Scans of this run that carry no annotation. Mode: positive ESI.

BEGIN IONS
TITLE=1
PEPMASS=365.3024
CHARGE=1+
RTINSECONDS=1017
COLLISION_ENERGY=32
80.948 12
202.873 22
218.868 43
219.872 6
220.884 18
230.870 4
318.919 15
336.932 75
337.936 13
365.303 100
END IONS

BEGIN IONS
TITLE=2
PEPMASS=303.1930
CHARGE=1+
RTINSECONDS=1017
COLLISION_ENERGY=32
80.948 57
199.875 37
200.882 49
216.876 59
218.889 82
244.891 57
257.843 42
274.845 23
274.909 100
275.850 84
END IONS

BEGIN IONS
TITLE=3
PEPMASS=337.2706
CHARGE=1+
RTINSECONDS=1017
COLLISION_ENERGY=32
201.865 26
202.874 66
203.879 17
218.867 100
219.873 24
220.884 70
258.865 17
290.965 55
308.904 24
308.981 62
END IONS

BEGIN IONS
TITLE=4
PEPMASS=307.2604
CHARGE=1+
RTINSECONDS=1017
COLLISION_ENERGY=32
90.977 68
147.991 36
158.963 21
202.873 39
204.874 24
218.866 36
220.883 62
222.883 38
278.850 100
279.850 32
END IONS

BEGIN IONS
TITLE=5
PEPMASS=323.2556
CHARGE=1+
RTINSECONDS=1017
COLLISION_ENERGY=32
72.937 29
84.938 22
190.873 47
191.880 16
206.868 29
208.884 100
220.884 17
224.877 19
290.925 15
308.936 71
END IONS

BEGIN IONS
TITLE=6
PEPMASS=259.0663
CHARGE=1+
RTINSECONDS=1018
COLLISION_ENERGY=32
80.948 6
167.019 7
185.030 32
197.030 12
201.024 9
215.040 92
218.867 11
219.876 13
227.053 10
245.051 100
END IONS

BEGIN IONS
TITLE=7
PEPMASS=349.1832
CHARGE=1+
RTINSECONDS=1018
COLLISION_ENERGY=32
80.948 2
139.015 3
200.878 2
216.872 2
218.889 1
268.994 1
272.983 9
302.946 3
320.959 4
349.182 100
END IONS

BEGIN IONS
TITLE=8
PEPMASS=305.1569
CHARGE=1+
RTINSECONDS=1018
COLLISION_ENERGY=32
67.935 7
201.866 8
202.873 18
203.879 6
218.868 24
219.874 9
220.884 31
234.900 6
290.963 8
305.158 100
END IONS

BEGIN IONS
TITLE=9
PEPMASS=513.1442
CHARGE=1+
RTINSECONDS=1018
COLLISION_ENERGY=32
57.013 4
61.929 3
80.948 6
98.105 2
191.198 3
513.144 100
END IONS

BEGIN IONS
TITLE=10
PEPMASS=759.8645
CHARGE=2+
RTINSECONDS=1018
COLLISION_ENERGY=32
184.073 87
405.874 11
439.916 32
453.928 11
584.893 11
596.900 17
597.889 11
598.891 100
599.894 29
757.869 23
END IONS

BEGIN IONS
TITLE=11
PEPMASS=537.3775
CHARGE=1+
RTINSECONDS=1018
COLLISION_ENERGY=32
80.948 5
82.945 2
225.110 3
281.129 2
282.281 2
418.153 2
516.440 2
537.377 100
END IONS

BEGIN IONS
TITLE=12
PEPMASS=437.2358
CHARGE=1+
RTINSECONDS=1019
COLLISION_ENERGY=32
80.947 4
184.073 3
302.790 4
437.230 100
END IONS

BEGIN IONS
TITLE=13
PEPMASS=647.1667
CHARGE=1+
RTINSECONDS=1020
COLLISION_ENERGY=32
71.902 4
80.948 2
82.066 2
161.805 1
252.270 3
264.268 43
264.332 2
265.273 5
282.279 5
647.167 100
END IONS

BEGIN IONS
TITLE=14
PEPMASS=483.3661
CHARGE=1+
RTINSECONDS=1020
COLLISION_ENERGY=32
80.948 7
95.974 2
329.248 4
407.868 2
414.034 2
483.371 100
END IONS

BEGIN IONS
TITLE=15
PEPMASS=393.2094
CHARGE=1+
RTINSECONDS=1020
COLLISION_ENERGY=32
80.948 3
113.843 2
149.023 2
281.175 6
393.206 100
END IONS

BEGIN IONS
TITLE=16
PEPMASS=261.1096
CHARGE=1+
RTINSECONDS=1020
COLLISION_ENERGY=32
67.935 24
84.937 25
202.870 35
217.040 68
218.868 28
219.876 42
220.880 100
247.052 73
END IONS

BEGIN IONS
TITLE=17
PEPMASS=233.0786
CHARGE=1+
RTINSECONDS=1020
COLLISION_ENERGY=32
80.948 39
106.960 100
124.970 64
144.077 51
144.103 57
157.016 40
185.985 44
188.000 52
201.015 70
201.076 43
END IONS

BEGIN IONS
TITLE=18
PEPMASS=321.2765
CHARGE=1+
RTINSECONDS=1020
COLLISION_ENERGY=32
188.878 28
204.873 81
205.880 31
206.889 74
220.873 53
221.882 30
222.883 94
289.116 29
289.179 52
306.940 100
END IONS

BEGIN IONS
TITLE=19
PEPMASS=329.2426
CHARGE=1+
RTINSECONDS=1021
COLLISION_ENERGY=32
80.948 1
82.945 1
84.938 1
98.984 17
174.993 2
208.886 1
282.937 1
294.958 1
300.948 1
329.243 100
END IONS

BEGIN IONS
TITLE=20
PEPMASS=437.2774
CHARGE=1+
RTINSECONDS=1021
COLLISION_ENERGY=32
158.994 24
170.996 19
173.011 25
174.991 36
185.008 15
189.007 32
341.198 97
359.208 100
373.214 16
377.219 37
END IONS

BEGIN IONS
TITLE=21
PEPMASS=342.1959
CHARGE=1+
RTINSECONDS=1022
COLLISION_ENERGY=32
155.961 41
171.994 33
175.990 25
186.010 33
190.004 65
204.021 26
283.263 100
338.165 30
340.182 28
342.196 64
END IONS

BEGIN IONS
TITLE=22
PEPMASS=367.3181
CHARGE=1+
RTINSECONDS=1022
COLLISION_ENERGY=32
80.947 6
82.944 3
138.054 4
220.872 4
302.787 3
320.923 3
335.169 4
338.932 5
367.317 100
END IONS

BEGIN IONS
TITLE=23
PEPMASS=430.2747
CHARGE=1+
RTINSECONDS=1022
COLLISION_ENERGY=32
51.940 13
55.055 13
80.948 24
165.091 18
298.016 11
302.805 16
311.295 100
360.038 15
402.247 74
420.260 27
END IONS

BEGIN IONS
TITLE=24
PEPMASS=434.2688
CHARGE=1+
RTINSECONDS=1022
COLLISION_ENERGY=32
55.935 28
72.937 34
80.948 51
128.963 35
155.009 27
184.073 33
195.978 42
237.079 100
360.203 62
388.231 52
END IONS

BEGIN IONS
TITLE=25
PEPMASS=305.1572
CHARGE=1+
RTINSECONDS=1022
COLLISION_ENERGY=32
67.935 8
201.866 8
202.873 20
203.880 8
218.868 24
219.875 9
220.884 32
234.901 5
290.963 9
305.158 100
END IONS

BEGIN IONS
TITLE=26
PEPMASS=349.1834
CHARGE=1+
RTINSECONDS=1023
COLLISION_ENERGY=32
80.948 2
139.015 2
200.880 2
216.873 2
218.889 2
268.993 1
272.982 9
302.946 3
320.958 3
349.183 100
END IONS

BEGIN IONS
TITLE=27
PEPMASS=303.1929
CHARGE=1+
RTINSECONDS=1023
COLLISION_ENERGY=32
80.947 63
200.883 46
216.877 58
218.890 84
232.896 46
244.891 78
257.843 62
274.852 51
274.909 100
275.853 52
END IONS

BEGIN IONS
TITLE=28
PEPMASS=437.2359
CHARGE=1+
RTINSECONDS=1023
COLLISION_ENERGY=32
80.947 84
341.194 100
359.201 72
377.218 94
409.266 58
END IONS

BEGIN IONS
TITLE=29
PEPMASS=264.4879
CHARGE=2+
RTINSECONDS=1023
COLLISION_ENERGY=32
72.937 25
74.938 43
206.869 30
208.884 24
210.880 24
224.880 24
227.452 100
227.953 41
234.459 50
236.457 47
END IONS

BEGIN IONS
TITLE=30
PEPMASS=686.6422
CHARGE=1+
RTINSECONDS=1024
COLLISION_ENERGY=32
80.948 3
83.984 2
686.646 100
END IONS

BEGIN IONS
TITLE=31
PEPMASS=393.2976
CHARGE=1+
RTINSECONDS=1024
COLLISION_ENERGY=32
80.948 3
158.010 2
170.009 3
174.007 3
184.027 4
188.022 5
198.044 2
281.173 4
296.152 2
393.301 100
END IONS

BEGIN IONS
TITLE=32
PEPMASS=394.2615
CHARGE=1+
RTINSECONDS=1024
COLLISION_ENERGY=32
158.011 57
170.011 82
172.027 39
174.006 87
184.027 98
188.022 89
198.043 64
202.037 38
296.152 34
394.262 100
END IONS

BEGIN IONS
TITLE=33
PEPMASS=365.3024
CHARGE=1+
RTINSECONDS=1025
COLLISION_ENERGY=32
80.948 12
138.055 17
202.874 31
218.868 66
219.870 9
220.884 23
318.920 20
336.932 100
337.934 18
365.300 22
END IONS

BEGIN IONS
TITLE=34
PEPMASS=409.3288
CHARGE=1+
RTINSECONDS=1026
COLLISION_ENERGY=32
409.329 100
END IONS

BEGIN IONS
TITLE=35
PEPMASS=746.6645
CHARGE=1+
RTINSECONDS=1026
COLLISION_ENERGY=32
80.948 3
133.896 3
184.074 5
360.325 48
409.328 100
END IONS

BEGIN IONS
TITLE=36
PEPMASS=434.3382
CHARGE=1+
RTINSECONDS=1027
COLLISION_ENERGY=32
72.936 28
80.948 54
88.922 21
158.965 35
237.080 96
370.236 26
388.233 52
420.321 100
END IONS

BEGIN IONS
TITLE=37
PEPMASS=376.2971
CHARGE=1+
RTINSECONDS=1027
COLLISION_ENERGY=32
80.948 56
82.946 23
90.977 100
158.965 46
266.980 31
278.943 28
296.955 69
301.729 23
314.963 24
346.912 25
END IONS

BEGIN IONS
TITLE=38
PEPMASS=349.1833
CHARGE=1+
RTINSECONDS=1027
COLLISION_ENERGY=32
80.948 2
139.016 2
200.879 3
216.873 3
218.889 2
268.993 1
272.982 7
302.943 3
320.959 4
349.182 100
END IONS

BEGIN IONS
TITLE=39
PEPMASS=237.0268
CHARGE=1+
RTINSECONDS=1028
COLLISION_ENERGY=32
71.049 15
73.047 20
82.945 17
106.944 37
108.959 71
191.019 12
207.067 18
209.030 10
222.951 12
223.064 100
END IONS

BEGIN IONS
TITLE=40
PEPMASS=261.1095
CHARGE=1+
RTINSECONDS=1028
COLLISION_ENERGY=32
67.935 21
202.870 33
217.037 49
218.868 19
219.878 23
220.878 100
247.052 67
END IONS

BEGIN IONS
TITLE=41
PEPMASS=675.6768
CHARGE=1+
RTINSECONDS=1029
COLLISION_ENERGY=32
80.947 18
89.060 38
95.085 19
184.073 41
307.262 100
369.347 15
END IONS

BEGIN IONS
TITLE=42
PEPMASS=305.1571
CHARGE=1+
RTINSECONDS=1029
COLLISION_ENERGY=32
67.935 8
201.866 8
202.873 20
203.881 6
218.868 26
219.875 9
220.884 32
234.899 5
290.962 7
305.158 100
END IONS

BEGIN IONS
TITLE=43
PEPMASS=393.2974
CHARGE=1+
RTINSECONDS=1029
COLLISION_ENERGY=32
80.948 4
266.967 2
334.789 2
353.181 2
353.680 3
393.302 100
END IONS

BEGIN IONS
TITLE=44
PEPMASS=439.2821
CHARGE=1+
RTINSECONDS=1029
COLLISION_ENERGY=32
80.947 3
90.976 2
171.005 3
184.073 4
216.942 1
313.138 2
315.158 7
423.795 3
425.139 1
439.276 100
END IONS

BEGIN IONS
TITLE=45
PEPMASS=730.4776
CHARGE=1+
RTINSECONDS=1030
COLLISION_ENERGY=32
119.862 79
140.032 95
148.845 87
185.048 84
324.222 100
470.174 83
546.307 82
595.102 93
627.732 81
END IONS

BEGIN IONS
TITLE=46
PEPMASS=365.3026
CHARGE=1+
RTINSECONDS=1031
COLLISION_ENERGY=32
80.948 8
200.859 4
202.873 18
218.868 39
219.871 5
220.884 15
318.921 13
336.932 64
337.931 12
365.303 100
END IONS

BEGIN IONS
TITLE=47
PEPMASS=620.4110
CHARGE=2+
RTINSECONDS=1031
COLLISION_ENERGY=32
89.059 1
155.091 1
218.612 1
302.799 1
336.939 1
354.954 1
607.205 1
620.406 100
1217.840 11
1218.831 6
END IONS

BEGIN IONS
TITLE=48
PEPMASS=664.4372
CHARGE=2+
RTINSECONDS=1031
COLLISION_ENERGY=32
383.140 12
384.146 12
439.205 15
440.206 16
495.268 21
496.269 35
551.333 11
552.334 24
608.394 28
664.436 100
END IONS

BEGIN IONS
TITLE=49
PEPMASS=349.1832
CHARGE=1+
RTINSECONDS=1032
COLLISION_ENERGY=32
80.948 1
139.015 2
200.880 3
216.875 2
218.887 2
268.989 1
272.982 8
302.948 3
320.961 4
349.182 100
END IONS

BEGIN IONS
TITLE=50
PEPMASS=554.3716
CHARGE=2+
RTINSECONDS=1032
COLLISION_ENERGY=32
105.034 6
248.080 5
251.947 5
268.960 5
269.957 33
396.099 25
522.241 30
554.374 100
1085.756 17
1086.744 8
END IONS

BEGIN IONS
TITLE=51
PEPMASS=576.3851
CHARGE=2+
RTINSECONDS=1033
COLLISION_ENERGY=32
80.947 3
81.070 3
95.085 2
157.083 6
171.108 1
441.301 2
442.301 3
576.377 100
1129.791 10
1130.755 4
END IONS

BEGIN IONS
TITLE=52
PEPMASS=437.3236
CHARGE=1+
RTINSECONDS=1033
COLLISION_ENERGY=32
55.055 6
80.946 8
86.095 21
124.999 6
184.073 100
185.075 6
258.996 11
421.301 6
427.797 17
428.303 7
END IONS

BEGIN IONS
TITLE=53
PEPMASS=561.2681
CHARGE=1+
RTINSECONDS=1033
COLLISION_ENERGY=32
71.086 2
80.947 5
142.937 4
302.767 3
311.807 2
441.313 9
561.262 100
END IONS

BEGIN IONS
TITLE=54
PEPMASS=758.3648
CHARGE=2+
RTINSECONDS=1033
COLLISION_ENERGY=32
184.073 100
405.875 6
439.918 14
584.901 5
596.899 13
598.891 37
599.896 15
613.908 9
917.842 7
918.846 7
END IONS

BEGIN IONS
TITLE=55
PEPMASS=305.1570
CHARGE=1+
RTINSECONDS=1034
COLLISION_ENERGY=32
67.935 7
201.866 10
202.873 21
203.880 7
218.868 27
219.876 10
220.884 35
234.899 6
290.962 9
305.158 100
END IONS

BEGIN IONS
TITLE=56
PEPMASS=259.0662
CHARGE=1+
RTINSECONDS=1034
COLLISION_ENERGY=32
167.020 10
185.030 26
197.030 14
201.865 8
213.027 7
215.040 87
218.870 12
219.877 15
227.052 8
245.051 100
END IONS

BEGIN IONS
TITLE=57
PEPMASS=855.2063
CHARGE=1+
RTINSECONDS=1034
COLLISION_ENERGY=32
80.948 7
85.102 5
184.074 32
404.666 5
580.815 5
671.613 7
855.206 100
END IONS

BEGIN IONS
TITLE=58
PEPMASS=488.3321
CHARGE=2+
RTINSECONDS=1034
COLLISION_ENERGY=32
69.045 3
80.948 6
161.109 2
216.542 2
233.467 2
488.332 100
953.672 20
954.660 8
END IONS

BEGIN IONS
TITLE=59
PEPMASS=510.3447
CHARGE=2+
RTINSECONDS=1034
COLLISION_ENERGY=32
80.948 8
90.976 7
254.249 16
256.267 5
302.783 7
442.295 9
467.872 9
510.350 100
997.701 18
998.694 7
END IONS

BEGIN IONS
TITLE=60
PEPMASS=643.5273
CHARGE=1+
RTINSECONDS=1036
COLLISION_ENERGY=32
80.948 6
127.041 5
184.075 6
306.072 6
643.535 100
END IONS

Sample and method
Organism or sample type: Homo sapiens
Mass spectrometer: Thermo Q Exactive HF-X Orbitrap
This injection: clinical group: low semen quality; birth outcome: Not-live birth; material: seminal plasma; chromatography: Reversed phase; Acquity UPLC HSS T3 C18 (100 x 2.1mm, 1.8um); seminal quality: LSQ
Title: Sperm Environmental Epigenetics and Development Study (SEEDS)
